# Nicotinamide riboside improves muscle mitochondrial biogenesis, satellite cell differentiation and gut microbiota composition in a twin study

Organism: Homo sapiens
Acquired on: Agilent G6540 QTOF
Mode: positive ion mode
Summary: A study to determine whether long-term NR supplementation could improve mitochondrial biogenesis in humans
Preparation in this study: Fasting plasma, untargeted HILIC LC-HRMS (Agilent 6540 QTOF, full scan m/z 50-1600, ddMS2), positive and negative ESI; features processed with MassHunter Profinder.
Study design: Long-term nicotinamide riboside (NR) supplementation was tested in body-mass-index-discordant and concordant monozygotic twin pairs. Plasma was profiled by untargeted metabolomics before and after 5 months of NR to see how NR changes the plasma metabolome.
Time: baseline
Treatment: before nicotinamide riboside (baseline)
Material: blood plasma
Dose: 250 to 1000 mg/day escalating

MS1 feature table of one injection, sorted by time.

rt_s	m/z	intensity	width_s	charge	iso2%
345	392.288	6.5e2	12	-	-
345	600.463	5.2e2	6	-	-
345	351.328	4.1e2	6	-	-
346	453.397	6.0e2	21	-	-
346	136.048	1.9e3	4	-	-
346	114.066	1.2e3	5	-	-
346	439.383	9.1e2	18	-	-
346	364.338	6.5e2	5	-	-
346	312.326	5.6e2	9	-	-
346	115.051	5.1e2	4	-	-
347	176.042	1.5e3	3	-	-
347	249.156	1.4e3	2	-	-
347	195.185	6.4e2	9	-	-
347	115.087	4.6e2	16	-	-
348	157.170	1.5e3	10	-	-
348	409.371	4.3e2	21	-	-
348	336.317	7.4e2	9	-	-
348	664.461	4.9e2	13	-	-
348	425.367	4.0e2	13	-	-
348	213.196	3.8e2	12	-	-
349	378.324	4.3e2	8	-	-
350	180.088	1.1e3	11	-	-
350	226.158	7.4e2	23	-	-
350	259.095	6.4e2	4	-	-
350	311.313	5.4e2	10	-	-
350	242.222	4.2e2	18	-	-
350	196.144	3.8e2	5	-	-
350	180.086	1.6e3	5	-	-
350	56.049	8.4e2	4	-	-
350	435.324	6.0e2	7	-	-
350	244.192	5.9e2	11	-	-
350	136.112	5.6e2	21	-	-
350	615.487	5.0e2	15	-	-
350	173.129	4.7e2	9	-	-
350	565.567	4.3e2	17	-	-
351	198.160	1.5e3	5	-	-
351	86.060	1.1e3	2	-	-
351	537.534	9.5e2	7	-	-
351	138.057	9.1e2	5	-	-
351	189.087	8.4e2	5	-	-
351	395.356	7.9e2	13	-	-
351	427.391	7.7e2	3	-	-
351	203.103	7.6e2	6	-	-
351	161.092	6.9e2	2	-	-
351	428.389	6.8e2	4	-	-
351	162.075	5.3e2	4	-	-
351	752.499	5.2e2	3	-	-
351	90.935	4.9e2	15	-	-
351	272.233	4.4e2	15	-	-
351	227.175	7.2e2	6	-	-
351	158.153	7.1e2	24	-	-
351	428.336	6.0e2	6	-	-
351	182.985	5.5e2	15	-	-
351	541.448	5.2e2	16	-	-
351	167.013	4.6e2	8	-	-
351	152.119	3.8e2	7	-	-
352	211.106	1.1e3	3	-	-
352	168.123	9.2e2	17	-	-
352	384.349	8.9e2	7	-	-
352	308.294	8.2e2	18	-	-
352	383.397	7.9e2	9	-	-
352	223.154	6.2e2	10	-	-
352	707.490	5.3e2	6	-	-
352	226.181	5.1e2	4	-	-
352	285.297	3.9e2	12	-	-
353	212.175	4.5e2	12	-	-
353	351.330	4.4e2	10	-	-
353	150.112	7.8e2	4	-	-
353	181.135	5.8e2	11	-	-
353	256.175	4.4e2	7	-	-
354	198.088	1.3e3	2	-	-
354	440.385	4.4e2	9	-	-
354	157.133	5.8e2	10	-	-
354	143.156	5.0e2	5	-	-
354	409.374	4.3e2	12	-	-
355	149.024	4.8e2	7	-	-
356	145.076	4.5e2	10	-	-
356	513.419	4.3e2	30	-	-
356	147.113	1.2e3	6	-	-
356	146.081	1.0e3	3	-	-
356	239.152	7.2e2	4	-	-
356	664.454	7.2e2	12	-	-
356	322.286	4.3e2	6	-	-
356	381.338	3.8e2	6	-	-
357	203.062	5.9e2	24	-	-
357	148.096	5.4e2	7	-	-
357	243.286	4.8e2	3	-	-
357	365.345	3.7e2	8	-	-
357	251.185	6.1e2	21	-	-
357	226.182	4.4e2	4	-	-
358	225.131	8.3e2	9	-	-
358	212.145	7.9e2	10	-	-
358	708.503	5.0e2	15	-	-
358	169.062	4.3e2	7	-	-
358	156.113	3.9e2	8	-	-
359	164.029	1.5e3	4	-	-
359	384.347	9.6e2	6	-	-
359	195.185	5.8e2	11	-	-
359	425.367	5.3e2	12	-	-
359	538.539	5.2e2	19	-	-
359	56.049	1.7e3	3	-	-
359	129.102	9.9e2	7	-	-
359	189.088	5.6e2	4	-	-
359	782.509	4.1e2	2	-	-
360	147.076	8.8e2	5	-	-
360	203.110	5.7e2	5	-	-
360	572.237	4.6e2	15	-	-
360	300.202	4.3e2	10	-	-
360	111.055	4.1e2	25	-	-
360	416.148	4.1e2	18	-	-
361	565.564	5.6e2	20	-	-
361	141.066	4.3e2	31	-	-
361	197.090	1.1e3	2	-	-
361	243.289	5.7e2	5	-	-
362	122.054	8.7e2	17	-	-
362	141.958	5.3e2	6	-	-
362	413.268	5.7e2	16	-	-
362	114.055	5.0e2	10	-	-
363	184.072	9.8e2	7	-	-
363	628.501	5.5e2	14	-	-
363	363.311	5.2e2	10	-	-
363	391.340	4.7e2	20	-	-
364	288.290	1.7e3	35	-	-
364	244.130	1.3e3	3	-	-
364	333.298	5.3e2	24	-	-
364	358.091	5.2e2	3	-	-
364	527.434	8.9e2	15	-	-
364	377.327	6.4e2	12	-	-
365	116.070	5.6e2	3	-	-
365	167.012	5.2e2	13	-	-
365	162.114	6.2e2	5	-	-
365	497.424	5.6e2	7	-	-
365	658.505	5.0e2	6	-	-
365	469.392	3.9e2	9	-	-
366	394.165	7.3e2	23	-	-
366	114.065	6.9e2	9	-	-
366	210.160	6.2e2	17	-	-
366	239.148	5.6e2	3	-	-
366	229.199	5.3e2	9	-	-
366	385.347	4.3e2	4	-	-
367	383.397	1.0e3	21	-	-
367	435.321	7.2e2	24	-	-
367	64.016	1.9e3	26	-	-
367	184.145	1.5e3	5	-	-
367	136.111	7.4e2	7	-	-
367	203.113	7.2e2	7	-	-
367	212.149	5.2e2	4	-	-
367	223.153	4.9e2	5	-	-
368	584.473	9.2e2	5	-	-
368	222.113	8.4e2	34	-	-
368	708.504	7.2e2	12	-	-
368	145.985	6.3e2	28	-	-
368	162.075	4.7e2	6	-	-
369	195.185	5.4e2	3	-	-
369	210.163	5.3e2	12	-	-
369	149.023	5.1e2	11	-	-
370	225.131	6.4e2	6	-	-
370	155.082	6.1e2	8	-	-
370	152.037	4.2e2	2	-	-
370	600.467	7.0e2	18	-	-
370	226.180	6.5e2	9	-	-
370	182.961	5.7e2	9	-	-
370	266.223	5.0e2	23	-	-
370	428.337	4.8e2	18	-	-
370	425.365	4.7e2	9	-	-
370	325.200	4.0e2	9	-	-
371	336.318	6.5e2	16	-	-
371	125.986	4.9e2	16	-	-
372	512.416	1.0e3	15	-	-
372	453.397	4.4e2	15	-	-
372	363.309	4.3e2	10	-	-
372	133.082	3.9e2	6	-	-
372	322.286	4.9e2	29	-	-
372	203.064	4.8e2	12	-	-
372	312.324	4.5e2	17	-	-
373	663.454	1.4e3	30	-	-
373	300.107	1.0e3	3	-	-
373	364.341	9.3e2	38	1	-
373	316.321	7.1e2	13	-	-
373	226.159	6.8e2	15	-	-
373	208.134	5.7e2	3	-	-
373	250.177	4.4e2	6	-	-
373	167.012	4.3e2	7	-	-
374	408.368	1.3e3	68	-	-
374	384.401	3.9e2	13	-	-
375	272.234	4.8e2	13	-	-
375	195.188	3.9e2	6	-	-
375	143.117	8.1e2	5	-	-
375	644.494	6.7e2	15	-	-
375	251.184	5.4e2	8	-	-
375	145.076	4.8e2	4	-	-
375	428.385	4.0e2	9	-	-
376	284.295	1.4e3	70	1	-
376	223.989	7.5e2	4	-	-
376	114.055	6.6e2	12	-	-
376	378.323	4.3e2	23	-	-
376	146.081	4.1e2	9	-	-
376	325.205	4.5e2	5	-	-
377	142.097	5.4e2	16	-	-
377	600.470	4.7e2	4	1	-
378	196.126	4.4e2	7	-	-
378	497.423	4.4e2	4	-	-
378	155.081	3.9e2	12	-	-
378	342.063	1.9e3	3	-	-
378	315.127	1.8e3	2	-	-
378	492.126	1.6e3	2	-	-
378	152.032	8.8e2	2	-	-
378	337.106	6.2e2	3	-	-
378	129.066	5.0e2	4	-	-
378	513.418	4.8e2	18	-	-
378	123.055	4.6e2	6	-	-
378	74.095	3.8e2	5	-	-
379	159.150	1.9e3	3	-	-
379	369.047	1.7e3	4	-	-
379	514.109	1.7e3	2	1	-
379	331.094	1.6e3	2	-	-
379	359.091	1.2e3	3	-	-
379	499.144	1.1e3	3	-	-
379	346.059	1.1e3	4	-	-
379	151.047	1.0e3	2	-	-
379	537.099	7.7e2	2	-	-
379	353.075	7.5e2	3	-	-
379	540.236	6.6e2	2	-	-
379	809.524	6.4e2	4	-	-
379	488.131	5.7e2	2	-	-
379	495.133	5.4e2	2	-	-
379	416.148	4.7e2	9	-	-
379	521.125	4.4e2	2	-	-
379	150.112	4.1e2	10	-	-
379	483.409	7.6e2	8	-	-
379	225.133	7.3e2	4	-	-
379	175.084	7.3e2	2	-	-
379	546.027	4.2e2	3	-	-
380	658.511	6.1e2	8	-	-
380	571.460	5.5e2	10	-	-
380	546.488	3.7e2	7	-	-
381	136.112	7.4e2	14	-	-
381	439.383	6.8e2	10	-	-
381	251.184	5.4e2	10	-	-
381	377.973	4.2e2	7	-	-
381	193.142	7.9e2	7	-	-
381	469.391	4.3e2	18	-	-
382	112.039	5.8e2	5	-	-
382	173.092	5.4e2	8	-	-
382	451.053	5.0e2	4	-	-
382	170.130	4.9e2	6	-	-
383	104.071	1.6e3	8	-	-
383	212.144	7.6e2	16	-	-
383	538.538	4.3e2	20	-	-
383	56.049	4.3e2	3	-	-
383	350.328	1.1e3	7	-	-
383	223.989	6.3e2	4	-	-
384	708.506	5.6e2	7	-	-
384	493.086	4.9e2	4	-	-
384	336.317	6.5e2	24	-	-
384	157.133	5.2e2	12	-	-
384	155.118	4.8e2	11	-	-
384	90.935	4.8e2	39	-	-
385	478.063	1.4e3	3	-	-
385	384.347	1.0e3	13	-	-
385	1076.984	6.4e2	7	-	-
385	226.182	6.1e2	4	-	-
385	116.035	5.0e2	3	-	-
385	788.954	4.3e2	7	-	-
385	1249.485	3.8e2	6	-	-
386	824.072	1.4e3	2	-	-
386	146.081	7.0e2	8	-	-
386	229.197	5.9e2	6	-	-
386	395.356	5.9e2	24	-	-
386	823.063	5.6e2	2	-	-
386	331.053	4.7e2	6	-	-
386	148.111	4.1e2	4	-	-
386	711.999	4.0e2	5	-	-
386	679.512	3.9e2	20	-	-
386	132.065	1.9e3	3	-	-
386	1036.028	1.8e3	7	-	-
386	690.023	1.5e3	6	-	-
386	344.014	1.5e3	8	-	-
386	1382.032	1.3e3	5	-	-
386	1035.028	9.9e2	7	-	-
386	1058.004	8.2e2	7	-	-
386	114.055	7.0e2	5	-	-
386	1420.985	5.6e2	5	1	71
386	371.074	5.4e2	4	-	-
386	382.993	5.3e2	6	-	-
386	875.510	4.9e2	7	-	-
386	247.094	4.8e2	4	-	-
386	171.150	4.7e2	10	-	-
386	813.090	3.7e2	6	-	-
387	1436.953	1.8e3	6	1	94
387	302.020	1.1e3	10	-	-
387	1435.953	1.1e3	6	-	-
387	1406.018	1.1e3	9	1	52
387	787.951	9.3e2	10	-	-
387	786.959	9.3e2	11	-	-
387	1090.946	8.5e2	6	-	-
387	1404.017	6.7e2	5	-	-
387	892.487	5.3e2	6	2	-
387	150.075	4.1e2	3	-	-
387	1063.005	3.9e2	5	-	-
387	1583.000	3.8e2	2	-	-
387	864.519	3.8e2	4	-	-
387	1059.006	1.3e3	9	-	-
387	1092.954	1.3e3	8	1	29
387	1091.949	1.1e3	6	-	-
387	1381.030	6.6e2	6	-	-
387	303.027	6.1e2	7	-	-
387	1248.483	4.1e2	6	2	-
388	703.514	7.2e2	6	2	-
388	1434.957	6.8e2	6	-	-
388	1064.986	6.5e2	5	2	-
388	181.135	6.1e2	6	-	-
388	565.568	5.5e2	16	-	-
388	689.017	4.5e2	7	-	-
388	180.086	4.5e2	9	-	-
388	754.619	4.2e2	12	-	-
389	189.088	5.9e2	3	-	-
389	780.634	5.5e2	40	-	-
389	142.098	4.8e2	5	-	-
389	1074.986	4.2e2	8	-	-
389	1405.014	9.3e2	8	-	-
389	713.000	9.1e2	13	-	-
389	149.023	6.2e2	16	-	-
389	876.016	5.5e2	6	2	-
389	481.981	4.9e2	13	-	-
389	125.070	3.8e2	5	-	-
390	716.011	8.4e2	11	-	-
390	234.014	5.9e2	4	-	-
390	225.129	5.1e2	7	-	-
390	1427.000	4.4e2	7	1	-
390	712.006	4.3e2	7	-	-
390	372.272	3.8e2	6	-	-
390	227.174	7.6e2	7	-	-
390	439.384	6.5e2	8	-	-
390	488.944	6.0e2	10	-	-
390	729.969	5.7e2	9	-	-
390	1080.990	5.2e2	9	-	-
390	273.040	5.2e2	6	-	-
390	358.368	5.0e2	7	-	-
390	409.373	4.5e2	7	-	-
390	156.113	4.2e2	25	-	-
391	1075.984	6.2e2	5	-	-
391	212.146	5.4e2	5	-	-
391	730.974	5.3e2	9	-	-
391	516.100	5.1e2	6	-	-
391	1113.928	4.6e2	10	1	-
391	203.107	3.9e2	5	-	-
392	157.061	1.2e3	27	-	-
392	735.983	8.4e2	10	-	-
392	312.362	7.5e2	29	-	-
392	351.329	4.2e2	6	-	-
392	325.200	4.0e2	7	-	-
392	428.377	3.9e2	3	-	-
392	1097.961	3.8e2	4	-	-
392	210.161	5.5e2	7	-	-
392	115.086	5.4e2	6	-	-
393	198.085	1.5e3	2	-	-
393	113.071	1.1e3	3	-	-
393	521.107	1.1e3	2	-	-
393	867.112	9.1e2	2	1	-
393	237.232	8.7e2	9	-	-
393	544.094	7.1e2	2	-	-
394	116.071	7.1e2	6	-	-
394	226.179	6.0e2	14	-	-
394	198.158	5.0e2	8	-	-
394	225.133	9.2e2	3	-	-
394	736.989	8.3e2	9	-	-
394	390.980	7.9e2	9	-	-
394	584.472	5.1e2	11	-	-
394	223.217	4.3e2	8	-	-
394	363.311	4.0e2	7	-	-
395	487.947	1.1e3	16	-	-
395	435.326	8.8e2	4	-	-
395	381.986	7.1e2	15	-	-
395	195.186	4.3e2	4	-	-
395	243.289	4.3e2	6	-	-
395	196.060	1.2e3	2	-	-
395	312.327	5.3e2	24	-	-
395	164.092	4.2e2	5	-	-
396	365.104	5.3e2	3	-	-
396	483.410	4.9e2	7	-	-
396	809.933	3.9e2	10	-	-
396	128.082	3.9e2	4	-	-
397	145.076	4.3e2	33	-	-
397	366.371	3.8e2	9	-	-
397	223.988	8.2e2	12	-	-
398	114.063	5.3e2	4	-	-
398	251.186	5.0e2	11	-	-
398	340.350	4.1e2	10	-	-
398	389.973	6.5e2	7	-	-
398	708.504	5.9e2	20	-	-
398	167.012	5.0e2	7	-	-
398	658.511	5.0e2	9	-	-
398	212.143	4.8e2	20	-	-
398	181.131	4.7e2	6	-	-
398	300.201	3.9e2	9	-	-
400	311.314	5.2e2	12	-	-
400	497.423	4.2e2	18	-	-
400	664.457	1.0e3	10	-	-
400	421.998	7.6e2	18	-	-
